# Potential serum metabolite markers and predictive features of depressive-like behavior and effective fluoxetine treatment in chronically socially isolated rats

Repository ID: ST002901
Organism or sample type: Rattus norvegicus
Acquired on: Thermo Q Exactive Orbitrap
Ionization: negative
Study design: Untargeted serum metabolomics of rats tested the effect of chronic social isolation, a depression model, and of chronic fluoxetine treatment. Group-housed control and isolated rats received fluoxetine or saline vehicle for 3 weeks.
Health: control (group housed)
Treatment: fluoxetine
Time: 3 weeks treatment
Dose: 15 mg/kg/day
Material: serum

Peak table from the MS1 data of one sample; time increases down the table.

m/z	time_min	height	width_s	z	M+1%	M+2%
261.0727	5.65	2.2e4	13	-	-	-
188.9871	5.65	2.2e4	13	-	-	-
111.0101	5.65	2.1e4	23	-	-	-
332.0621	5.65	2.1e4	13	-	-	-
746.2888	5.65	2.0e4	13	-	-	-
525.2697	5.65	1.9e4	17	-	-	-
216.0565	5.65	1.7e4	60	-	-	-
118.0172	5.65	1.7e4	80	-	-	-
165.9068	5.65	1.6e4	63	-	-	-
191.9945	5.65	1.5e4	20	-	-	-
574.2400	5.65	1.5e4	17	-	-	-
156.0062	5.65	1.3e4	100	-	-	-
60.0004	5.65	1.1e4	13	-	-	-
204.9449	5.65	1.1e4	33	-	-	-
329.9683	5.65	1.0e4	73	-	-	-
141.9248	5.65	9.0e3	20	-	-	-
112.9869	5.71	5.7e5	20	-	-	-
755.2898	5.71	2.4e5	17	1	43	18
135.8958	5.71	3.8e4	33	-	-	-
239.9848	5.71	2.5e4	17	-	-	-
807.4320	5.76	1.7e5	13	1	42	-
308.1172	5.76	1.2e5	20	1	14	-
695.3259	5.76	1.0e5	17	1	34	-
231.0988	5.76	8.4e4	23	-	-	-
128.5743	5.76	5.5e4	20	-	-	-
582.2716	5.76	3.1e4	20	-	-	-
614.2099	5.76	3.1e4	23	-	-	-
144.0828	5.76	2.9e4	13	-	-	-
814.4482	5.76	2.9e4	10	-	-	-
690.3165	5.76	2.6e4	13	-	-	-
473.1809	5.76	2.2e4	13	-	-	-
470.3483	5.76	2.0e4	13	-	-	-
128.8250	5.76	1.5e4	17	-	-	-
240.9949	5.76	1.2e4	20	-	-	-
165.0314	5.76	1.2e4	103	-	-	-
68.0142	5.76	1.2e4	80	-	-	-
249.0363	5.76	1.1e4	33	-	-	-
85.0048	5.76	9.3e3	30	-	-	-
173.0575	5.82	4.2e5	20	1	6	12
232.9763	5.82	1.6e5	17	-	-	-
